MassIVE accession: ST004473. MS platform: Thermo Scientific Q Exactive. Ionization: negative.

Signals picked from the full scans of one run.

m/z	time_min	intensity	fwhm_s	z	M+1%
143.108	3.99	1.6e6	5	1	9
299.187	3.99	1.3e6	5	1	19
113.061	3.99	4.9e5	8	-	-
269.176	3.99	4.0e5	6	-	-
201.041	3.99	3.5e5	8	-	-
189.041	3.99	3.3e5	15	-	-
299.114	3.99	2.9e5	14	-	-
285.098	3.99	2.6e5	12	-	-
512.269	4.00	6.3e5	6	1	28
163.077	4.00	3.8e5	5	-	-
313.203	4.00	3.7e5	6	-	-
313.166	4.00	3.5e5	6	-	-
287.187	4.00	2.9e5	5	-	-
243.009	4.00	2.7e5	6	-	-
249.126	4.00	2.6e5	5	-	-
333.092	4.00	2.3e5	5	-	-
331.140	4.00	2.2e5	13	-	-
507.273	4.00	1.3e6	5	1	27
255.088	4.00	1.2e6	8	1	15
214.153	4.00	8.9e5	5	-	-
241.012	4.00	7.7e5	6	-	-
187.061	4.00	5.3e5	14	-	-
301.130	4.00	4.8e5	7	-	-
555.273	4.00	4.7e5	4	1	31
335.163	4.00	4.1e5	5	-	-
359.172	4.00	3.9e5	6	-	-
285.135	4.00	3.5e5	9	-	-
369.301	4.00	3.4e5	5	-	-
343.177	4.00	2.9e5	7	-	-
313.131	4.00	2.7e5	10	-	-
341.197	4.00	2.6e5	5	-	-
313.239	4.00	2.3e5	5	-	-
327.146	4.00	2.3e5	7	-	-
297.099	4.00	2.2e5	10	-	-
265.075	4.01	9.5e5	5	1	9
271.119	4.01	7.1e5	7	1	18
238.068	4.01	3.7e5	5	-	-
285.171	4.01	3.5e5	6	-	-
297.171	4.01	3.4e5	5	-	-
283.119	4.01	3.3e5	7	-	-
